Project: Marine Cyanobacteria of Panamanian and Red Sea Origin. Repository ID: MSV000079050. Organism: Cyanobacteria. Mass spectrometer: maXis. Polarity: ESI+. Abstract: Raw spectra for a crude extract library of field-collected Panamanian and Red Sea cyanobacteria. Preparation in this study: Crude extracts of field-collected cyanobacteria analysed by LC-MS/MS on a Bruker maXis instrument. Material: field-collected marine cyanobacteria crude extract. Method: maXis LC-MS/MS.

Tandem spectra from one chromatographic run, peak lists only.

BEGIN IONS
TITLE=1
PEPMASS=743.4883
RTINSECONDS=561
184.075 42
195.002 94
196.006 8
401.214 8
427.245 13
505.239 10
549.488 11
550.492 8
575.504 15
743.482 100
END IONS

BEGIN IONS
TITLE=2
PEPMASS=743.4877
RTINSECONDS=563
121.100 9
184.075 38
195.003 100
197.007 9
313.269 9
549.483 20
550.488 14
575.506 16
603.538 9
743.480 93
END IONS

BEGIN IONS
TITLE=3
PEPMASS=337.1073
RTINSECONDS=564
149.026 9
280.264 8
289.253 8
293.174 9
319.272 10
319.302 6
335.184 11
335.221 28
335.292 12
337.105 100
END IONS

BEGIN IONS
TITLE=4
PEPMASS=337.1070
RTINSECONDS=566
141.839 8
172.119 8
181.115 8
240.919 8
243.140 8
319.298 13
335.119 8
335.225 10
335.294 11
337.104 100
END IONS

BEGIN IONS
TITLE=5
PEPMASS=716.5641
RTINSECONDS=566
184.073 48
237.222 9
313.270 11
333.159 13
337.099 10
339.288 24
378.280 11
549.487 100
575.545 26
576.546 11
END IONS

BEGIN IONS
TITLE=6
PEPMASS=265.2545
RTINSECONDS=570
109.102 6
111.082 9
124.075 5
125.096 8
127.116 5
137.093 5
247.237 6
263.159 5
263.236 36
265.253 100
END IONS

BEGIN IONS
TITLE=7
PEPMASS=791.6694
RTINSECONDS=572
184.074 100
185.077 4
313.272 5
539.286 5
791.664 7
END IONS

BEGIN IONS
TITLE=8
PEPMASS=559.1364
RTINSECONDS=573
223.063 4
224.066 6
266.996 5
286.005 4
301.066 4
302.056 4
371.095 4
373.099 8
374.096 4
559.131 100
END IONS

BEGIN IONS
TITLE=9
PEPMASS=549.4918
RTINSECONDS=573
96.088 8
223.063 20
225.043 8
297.081 7
299.063 15
355.071 19
371.100 12
377.201 10
547.371 7
549.487 100
END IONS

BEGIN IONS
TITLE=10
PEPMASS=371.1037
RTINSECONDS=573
248.993 11
250.965 14
267.000 25
281.049 12
285.011 31
355.068 100
356.074 31
357.066 35
369.297 15
371.109 18
END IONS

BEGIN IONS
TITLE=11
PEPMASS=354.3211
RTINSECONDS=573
99.062 13
113.081 14
295.284 13
313.291 41
314.292 13
331.300 100
332.308 24
333.304 15
338.332 11
354.320 57
END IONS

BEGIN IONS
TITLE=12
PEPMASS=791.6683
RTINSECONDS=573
124.999 5
184.073 100
185.075 9
311.257 11
313.273 12
539.287 10
540.295 7
787.605 9
791.664 14
END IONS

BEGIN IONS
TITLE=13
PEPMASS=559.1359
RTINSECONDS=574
223.065 3
225.053 4
227.041 4
299.057 2
333.167 3
357.068 4
372.105 4
373.099 6
374.104 2
559.131 100
END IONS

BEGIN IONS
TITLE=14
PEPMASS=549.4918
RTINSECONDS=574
223.062 12
225.046 9
287.233 9
297.078 10
299.066 10
355.075 28
371.101 27
546.369 9
547.353 9
549.487 100
END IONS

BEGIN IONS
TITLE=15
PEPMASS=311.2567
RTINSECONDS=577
153.055 15
181.195 9
209.027 9
209.118 25
210.120 11
237.114 28
238.115 10
255.116 10
293.174 9
311.255 100
END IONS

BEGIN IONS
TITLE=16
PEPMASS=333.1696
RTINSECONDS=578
149.060 4
212.149 8
252.243 5
271.261 6
279.276 4
291.199 10
317.287 6
331.220 10
331.258 18
333.166 100
END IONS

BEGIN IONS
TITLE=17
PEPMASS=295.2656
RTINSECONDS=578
109.102 17
149.136 13
155.109 54
156.109 14
223.209 11
239.237 18
257.249 100
275.259 16
293.246 28
295.264 90
END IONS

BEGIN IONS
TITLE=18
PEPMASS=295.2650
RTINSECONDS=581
127.077 7
137.094 9
155.107 55
183.140 6
221.121 7
237.221 8
257.252 10
275.229 6
293.248 9
295.263 100
END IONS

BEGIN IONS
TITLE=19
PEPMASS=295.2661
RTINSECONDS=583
109.108 4
119.053 4
126.094 4
155.107 22
183.139 5
207.216 5
277.248 5
279.222 6
293.249 7
295.263 100
END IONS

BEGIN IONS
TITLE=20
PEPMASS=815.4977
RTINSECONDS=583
168.081 13
184.073 100
186.078 8
313.278 12
467.254 10
563.507 19
812.559 9
812.612 8
813.647 29
815.495 21
END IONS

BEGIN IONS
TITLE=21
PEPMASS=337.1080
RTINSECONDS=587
148.122 4
151.146 6
193.210 5
280.265 4
293.176 6
301.284 8
321.278 4
335.182 11
335.299 5
337.104 100
END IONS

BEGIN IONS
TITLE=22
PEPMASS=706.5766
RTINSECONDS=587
166.059 8
184.073 100
336.128 8
339.282 14
342.104 8
428.195 8
537.488 9
563.534 11
585.512 7
706.573 40
END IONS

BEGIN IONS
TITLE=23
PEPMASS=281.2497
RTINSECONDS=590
123.115 11
136.112 11
149.024 23
155.107 25
223.210 13
265.245 13
279.156 9
279.232 12
279.266 38
281.247 100
END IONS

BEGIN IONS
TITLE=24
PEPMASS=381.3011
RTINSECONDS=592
119.085 2
123.119 2
184.073 4
192.959 2
227.144 2
276.045 2
323.294 2
378.293 2
379.274 2
381.297 100
END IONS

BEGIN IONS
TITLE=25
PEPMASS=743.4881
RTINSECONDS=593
184.074 45
195.004 58
381.298 100
382.303 59
383.305 11
385.234 27
386.241 13
573.488 13
575.503 12
743.482 65
END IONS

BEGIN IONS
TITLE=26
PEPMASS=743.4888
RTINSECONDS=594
184.074 56
195.002 96
381.297 51
382.304 35
385.233 48
386.235 22
563.542 19
574.492 18
575.504 17
743.485 100
END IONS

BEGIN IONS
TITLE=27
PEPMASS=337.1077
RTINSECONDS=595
140.101 6
277.252 6
279.261 7
293.169 4
319.233 5
335.183 5
335.252 4
335.297 4
337.106 100
END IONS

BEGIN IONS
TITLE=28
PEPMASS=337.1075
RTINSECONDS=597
138.177 7
139.105 7
230.076 7
293.175 9
294.336 7
319.272 6
335.176 7
335.258 13
335.294 6
337.105 100
END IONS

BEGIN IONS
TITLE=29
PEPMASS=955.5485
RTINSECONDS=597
555.186 52
556.185 28
572.189 67
573.194 27
627.204 45
628.212 24
645.214 61
646.219 31
677.250 37
955.543 100
END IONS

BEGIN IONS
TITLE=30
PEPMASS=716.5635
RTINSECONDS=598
184.073 58
313.277 12
314.268 11
339.292 11
378.279 12
549.489 100
575.535 42
576.543 40
577.529 13
716.555 24
END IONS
